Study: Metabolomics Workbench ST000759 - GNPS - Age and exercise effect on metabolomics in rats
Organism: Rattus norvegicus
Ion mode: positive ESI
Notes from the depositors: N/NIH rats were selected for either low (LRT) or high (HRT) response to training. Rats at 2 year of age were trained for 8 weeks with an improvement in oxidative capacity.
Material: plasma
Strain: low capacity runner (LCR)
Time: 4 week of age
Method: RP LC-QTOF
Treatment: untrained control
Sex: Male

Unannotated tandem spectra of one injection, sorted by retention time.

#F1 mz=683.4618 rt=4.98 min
[59.063,125]
[273.209,34]
[413.269,63]
[511.189,93]
[554.245,24]
[567.258,172]
[610.281,188]
[623.316,999]
[623.345,116]
[647.297,26]

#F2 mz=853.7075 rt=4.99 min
[117.092,30]
[175.133,103]
[233.174,55]
[291.216,52]
[349.260,33]
[413.259,23]
[541.395,999]
[576.509,64]
[836.686,385]
[853.711,845]

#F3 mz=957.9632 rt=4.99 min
[133.086,18]
[133.101,13]
[177.109,26]
[239.152,12]
[265.251,13]
[283.174,26]
[308.295,27]
[309.278,344]
[310.278,31]
[327.205,21]
[371.221,34]
[459.278,13]
[835.845,22]
[946.637,42]
[952.278,42]
[952.298,67]
[952.628,68]
[957.968,999]

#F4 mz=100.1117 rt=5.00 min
[53.041,32]
[55.057,999]
[55.082,36]
[58.068,21]
[83.087,689]
[100.114,836]

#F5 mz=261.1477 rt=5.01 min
[83.002,124]
[98.974,999]
[140.002,392]
[140.965,243]
[140.986,162]
[141.039,648]
[178.055,182]
[191.085,94]
[201.062,387]
[219.080,303]
[220.095,203]
[244.143,427]

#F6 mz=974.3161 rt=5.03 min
[89.060,28]
[133.087,45]
[177.114,31]
[309.279,322]
[310.282,30]
[389.257,29]
[415.253,56]
[520.336,54]
[608.363,31]
[608.490,55]
[652.512,29]
[697.539,39]
[701.496,40]
[968.594,31]
[968.636,35]
[968.965,62]
[971.206,31]
[974.320,999]

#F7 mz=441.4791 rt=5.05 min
[59.063,31]
[88.113,999]
[89.116,25]
[129.056,30]
[171.105,63]
[184.074,55]
[203.073,32]
[301.161,31]
[315.157,34]
[315.164,40]
[321.213,53]
[354.213,84]
[383.311,198]
[423.372,116]
[424.342,43]
[424.385,37]
[439.904,47]
[441.480,593]

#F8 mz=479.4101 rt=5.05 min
[88.113,999]
[89.116,233]
[367.277,37]

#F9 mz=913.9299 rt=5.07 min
[117.091,48]
[175.132,84]
[176.138,28]
[177.115,28]
[233.179,53]
[291.221,26]
[292.221,40]
[309.279,313]
[350.260,32]
[408.308,28]
[507.284,33]
[599.442,248]
[600.444,599]
[601.442,604]
[896.729,470]
[902.586,30]
[908.265,255]
[913.943,999]

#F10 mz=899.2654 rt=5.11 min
[100.113,18]
[133.086,27]
[137.062,18]
[239.151,21]
[265.251,23]
[309.280,442]
[310.275,23]
[310.294,22]
[331.169,17]
[353.311,60]
[375.198,18]
[839.467,19]
[887.913,58]
[889.274,20]
[893.585,144]
[893.615,47]
[893.925,109]
[899.266,999]

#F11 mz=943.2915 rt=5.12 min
[89.061,16]
[133.084,38]
[177.113,14]
[309.278,381]
[310.276,16]
[331.174,14]
[371.233,12]
[375.206,16]
[415.260,14]
[419.239,27]
[465.195,13]
[639.502,20]
[883.500,128]
[931.943,25]
[932.274,28]
[937.613,212]
[937.952,113]
[943.292,999]

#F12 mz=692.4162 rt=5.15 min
[88.114,999]
[133.083,104]
[282.280,50]
[581.221,613]
[595.233,146]
[634.476,641]

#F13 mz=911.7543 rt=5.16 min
[117.091,34]
[175.131,61]
[233.176,67]
[291.216,36]
[349.257,28]
[465.329,31]
[599.435,999]
[599.511,35]
[894.716,247]
[894.748,97]
[911.755,812]

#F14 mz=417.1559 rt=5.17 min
[88.108,37]
[88.115,12]
[89.115,37]
[147.022,42]
[147.113,95]
[148.896,53]
[215.146,25]
[279.116,130]
[305.035,15]
[335.113,48]
[335.156,190]
[356.927,33]
[361.089,197]
[417.159,999]

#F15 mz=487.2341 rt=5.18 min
[88.113,130]
[97.076,66]
[147.017,61]
[228.998,126]
[305.027,29]
[305.037,87]
[361.116,32]
[387.153,131]
[417.158,999]
[487.233,542]

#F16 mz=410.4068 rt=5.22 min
[59.063,242]
[88.114,122]
[132.133,50]
[149.023,640]
[150.027,598]
[151.029,385]
[167.032,82]
[168.036,100]
[169.040,77]
[263.163,58]
[279.160,69]
[280.168,86]
[281.164,60]
[323.212,65]
[392.400,81]
[393.292,999]
[393.336,99]
[410.411,611]

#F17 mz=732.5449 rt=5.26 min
[89.061,12]
[133.087,76]
[177.112,23]
[184.075,143]
[307.257,12]
[307.270,16]
[309.283,87]
[353.225,17]
[547.331,92]
[547.363,11]
[552.518,16]
[633.337,11]
[700.560,12]
[723.535,18]
[726.817,49]
[727.162,49]
[727.192,18]
[732.551,999]

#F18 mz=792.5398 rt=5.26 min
[89.060,8]
[184.074,77]
[309.276,141]
[310.283,61]
[310.309,13]
[520.420,20]
[601.511,16]
[648.482,6]
[648.505,11]
[707.569,63]
[723.533,79]
[724.562,23]
[733.407,38]
[733.430,139]
[761.492,18]
[786.867,18]
[792.533,999]

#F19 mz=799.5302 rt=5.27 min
[149.023,41]
[150.024,12]
[167.034,15]
[184.072,16]
[217.158,18]
[219.175,15]
[279.158,16]
[391.284,105]
[392.287,121]
[408.312,13]
[444.219,37]
[515.357,58]
[650.416,18]
[723.536,11]
[740.448,12]
[782.602,17]
[782.630,19]
[799.529,999]

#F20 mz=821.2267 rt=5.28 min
[177.113,57]
[219.174,130]
[220.177,44]
[309.280,602]
[429.246,36]
[459.274,43]
[540.490,32]
[547.330,65]
[564.368,31]
[568.337,39]
[723.529,38]
[723.550,94]
[761.371,32]
[767.551,45]
[784.580,45]
[786.512,33]
[815.554,139]
[821.229,999]

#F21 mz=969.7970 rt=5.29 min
[117.090,16]
[175.133,53]
[233.174,51]
[291.218,34]
[349.260,30]
[407.300,25]
[523.384,17]
[581.415,20]
[657.478,779]
[952.770,286]
[969.792,999]

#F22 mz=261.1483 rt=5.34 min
[82.999,107]
[98.975,999]
[99.980,293]
[119.087,128]
[139.002,69]
[140.001,901]
[140.962,139]
[141.008,70]
[141.042,487]
[160.035,148]

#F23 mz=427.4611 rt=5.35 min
[59.066,23]
[88.114,999]
[101.112,59]
[102.127,130]
[121.106,48]
[139.107,52]
[185.113,88]
[185.134,150]
[315.158,104]
[367.368,42]
[367.387,141]
[410.398,89]
[427.459,182]

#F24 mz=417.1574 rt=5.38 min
[88.115,28]
[89.114,52]
[147.020,36]
[147.116,71]
[190.947,30]
[192.891,20]
[215.152,22]
[223.057,55]
[225.071,22]
[229.002,89]
[252.922,35]
[279.118,37]
[335.130,108]
[335.179,94]
[335.199,40]
[356.927,28]
[361.088,136]
[417.159,999]

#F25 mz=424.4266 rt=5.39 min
[59.063,882]
[88.113,120]
[89.062,109]
[98.092,44]
[100.116,66]
[133.086,275]
[149.019,27]
[149.027,27]
[151.099,45]
[177.115,68]
[222.017,44]
[239.148,802]
[325.293,66]
[337.220,74]
[364.257,206]
[407.337,418]
[424.425,999]

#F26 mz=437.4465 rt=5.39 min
[57.074,48]
[71.086,70]
[88.114,360]
[149.023,613]
[150.027,328]
[167.036,91]
[256.970,45]
[262.153,120]
[264.174,46]
[279.160,82]
[280.159,65]
[338.338,117]
[350.334,132]
[391.288,77]
[392.290,999]
[407.271,142]
[419.349,77]
[437.448,289]

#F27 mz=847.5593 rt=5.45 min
[184.074,31]
[219.174,97]
[309.282,26]
[334.180,20]
[552.339,176]
[574.255,59]
[630.333,29]
[718.386,22]
[770.508,243]
[774.473,52]
[787.479,22]
[787.510,50]
[798.512,17]
[800.514,17]
[816.515,18]
[830.508,64]
[830.542,112]
[847.557,999]

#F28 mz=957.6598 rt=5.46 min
[133.087,10]
[307.263,59]
[309.279,117]
[327.291,8]
[441.364,9]
[579.533,14]
[613.521,32]
[653.517,11]
[696.515,7]
[711.546,9]
[896.521,7]
[897.482,25]
[897.527,35]
[897.555,10]
[926.451,17]
[949.149,125]
[954.570,9]
[957.659,999]

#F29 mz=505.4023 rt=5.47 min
[59.062,461]
[115.083,32]
[150.024,14]
[165.098,14]
[470.358,32]
[472.394,24]
[505.398,999]

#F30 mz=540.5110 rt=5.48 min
[59.062,136]
[88.112,37]
[89.062,24]
[327.196,51]
[403.345,23]
[453.386,12]
[523.464,64]
[540.506,999]

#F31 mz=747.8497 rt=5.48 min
[133.086,49]
[177.113,30]
[184.076,99]
[221.135,24]
[265.252,21]
[291.267,20]
[309.278,814]
[310.275,23]
[310.285,46]
[327.202,31]
[459.271,19]
[476.310,25]
[689.558,251]
[742.175,165]
[742.497,55]
[745.462,71]
[747.849,999]

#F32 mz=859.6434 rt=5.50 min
[184.077,25]
[301.144,26]
[309.278,21]
[413.267,999]
[469.331,439]
[594.465,47]
[777.523,96]
[801.519,35]
[859.655,148]

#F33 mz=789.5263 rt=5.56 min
[184.073,134]
[730.539,91]
[731.541,999]
[752.524,60]
[789.531,198]

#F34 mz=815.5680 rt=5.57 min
[184.072,60]
[219.173,208]
[233.191,68]
[309.278,18]
[609.271,26]
[632.476,34]
[730.531,36]
[752.534,46]
[756.432,11]
[756.468,45]
[757.551,169]
[776.523,15]
[798.540,27]
[802.510,16]
[804.566,41]
[806.511,31]
[806.545,16]
[815.559,999]

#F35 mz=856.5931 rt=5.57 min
[184.073,541]
[185.077,108]
[186.077,53]
[309.281,50]
[577.515,127]
[577.532,58]
[578.525,412]
[579.524,999]
[628.269,51]
[673.506,44]
[753.498,50]
[754.525,72]
[754.551,41]
[755.547,514]
[798.568,82]
[826.523,64]
[839.530,43]
[839.566,149]

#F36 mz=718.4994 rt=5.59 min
[177.108,41]
[184.073,999]
[185.076,161]
[309.278,643]
[556.527,59]
[700.555,66]
[700.593,99]
[701.501,66]
[707.151,50]
[712.827,199]
[713.164,83]

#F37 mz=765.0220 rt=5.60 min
[184.073,42]
[570.466,50]
[579.537,150]
[581.451,527]
[582.468,100]
[623.470,156]
[623.507,520]
[693.427,219]
[694.448,219]
[705.443,359]
[705.467,166]
[717.435,56]
[752.526,999]
[753.514,955]
[753.557,57]
[765.017,777]

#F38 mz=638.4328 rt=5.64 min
[88.113,218]
[223.050,23]
[271.202,17]
[279.113,23]
[335.173,19]
[453.128,27]
[509.185,111]
[565.250,78]
[621.309,445]
[638.434,999]

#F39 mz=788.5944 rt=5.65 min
[184.073,190]
[605.454,21]
[729.451,21]
[730.537,999]
[788.588,817]

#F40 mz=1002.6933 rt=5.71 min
[133.086,9]
[307.259,12]
[309.279,150]
[310.287,10]
[353.308,7]
[375.200,10]
[463.263,8]
[564.430,8]
[627.520,11]
[627.541,27]
[740.538,17]
[806.517,20]
[994.175,102]
[999.236,7]
[1002.694,999]

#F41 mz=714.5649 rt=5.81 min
[184.073,489]
[502.487,58]
[520.517,103]
[524.479,26]
[542.493,291]
[573.476,184]
[573.498,243]
[584.310,28]
[666.487,559]
[685.023,22]
[697.482,38]
[703.578,999]
[704.589,30]

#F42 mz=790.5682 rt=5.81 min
[184.073,366]
[607.466,111]
[649.525,21]
[703.574,999]
[725.576,25]
[731.464,110]
[732.535,24]
[756.546,39]
[760.520,27]
[783.583,21]

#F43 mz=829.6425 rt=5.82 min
[146.982,68]
[184.073,65]
[624.512,75]
[645.485,139]
[646.488,999]
[769.480,110]
[770.480,999]
[771.572,43]
[811.588,56]

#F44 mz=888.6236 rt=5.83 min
[184.074,95]
[341.304,21]
[627.534,47]
[628.539,310]
[830.571,999]

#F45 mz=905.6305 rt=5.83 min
[341.306,37]
[342.309,31]
[627.535,177]
[628.539,999]
[888.572,211]

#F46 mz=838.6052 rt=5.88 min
[184.073,120]
[780.553,999]
[838.604,330]

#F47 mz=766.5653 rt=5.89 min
[146.981,108]
[184.074,84]
[465.237,43]
[561.488,216]
[583.470,866]
[625.518,55]
[707.460,999]

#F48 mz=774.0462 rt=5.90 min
[184.073,227]
[596.483,45]
[598.503,38]
[744.543,73]
[744.578,45]
[745.556,50]
[745.573,109]
[756.547,59]
[756.571,85]
[757.567,75]
[766.544,51]
[767.527,111]
[767.544,40]
[768.540,169]
[768.582,60]
[769.565,102]
[770.506,51]
[774.046,999]

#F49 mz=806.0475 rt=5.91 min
[125.001,23]
[146.982,45]
[184.073,999]
[502.324,28]
[600.507,84]
[621.484,83]
[622.489,381]
[645.484,24]
[646.498,24]
[745.481,47]
[746.483,388]
[747.486,51]
[769.494,29]
[770.486,23]
[782.567,155]
[783.575,103]
[804.006,24]
[806.052,177]

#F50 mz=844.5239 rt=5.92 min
[162.954,6]
[184.073,23]
[309.279,11]
[542.321,12]
[661.455,18]
[661.505,9]
[744.561,5]
[745.556,17]
[756.560,17]
[757.561,107]
[785.454,150]
[785.577,7]
[786.585,25]
[800.519,11]
[844.526,999]

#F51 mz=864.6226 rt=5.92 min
[184.073,111]
[806.572,999]
[864.615,344]

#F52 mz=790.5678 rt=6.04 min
[184.073,201]
[369.354,91]
[404.391,40]
[607.470,45]
[649.523,41]
[731.463,66]
[732.555,950]
[790.565,999]

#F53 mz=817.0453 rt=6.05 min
[184.074,441]
[309.277,213]
[622.494,193]
[645.487,186]
[646.493,160]
[758.584,162]
[770.478,148]
[804.555,999]
[805.545,593]
[806.552,170]
[806.579,129]
[807.571,723]
[808.576,958]
[809.547,123]
[809.580,557]
[810.581,247]
[814.046,152]
[817.051,762]

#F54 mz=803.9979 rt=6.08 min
[124.999,29]
[184.074,483]
[185.079,51]
[309.276,64]
[745.458,29]
[745.559,29]
[782.572,680]
[783.579,999]
[784.577,508]

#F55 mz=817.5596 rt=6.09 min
[184.073,169]
[550.336,28]
[623.500,28]
[645.485,117]
[759.572,57]
[769.481,150]
[806.570,999]
[807.575,30]
[808.572,29]
[809.573,35]

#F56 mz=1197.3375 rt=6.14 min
[184.075,72]
[758.567,27]
[780.549,41]
[781.552,33]
[782.570,523]
[783.580,82]
[804.554,111]
[805.552,71]
[806.569,999]
[807.573,69]
[828.552,140]
[829.557,128]
[830.557,46]
[1197.341,530]

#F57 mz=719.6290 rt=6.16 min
[125.000,35]
[184.073,999]
[185.076,426]
[186.078,186]
[701.586,67]
[717.301,26]

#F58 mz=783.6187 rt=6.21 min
[86.098,42]
[125.000,98]
[184.072,999]
[184.961,33]
[185.075,389]
[496.339,28]
[497.342,35]
[781.073,147]

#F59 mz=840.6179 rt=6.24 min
[184.074,122]
[782.569,999]
[840.616,261]

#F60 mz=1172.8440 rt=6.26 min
[184.073,89]
[309.280,39]
[721.476,48]
[745.478,64]
[758.568,444]
[759.579,96]
[780.557,469]
[781.555,232]
[782.571,538]
[782.625,60]
[783.576,129]
[804.553,576]
[805.552,319]
[806.565,104]
[807.592,51]
[828.566,54]
[1168.519,55]
[1172.839,999]
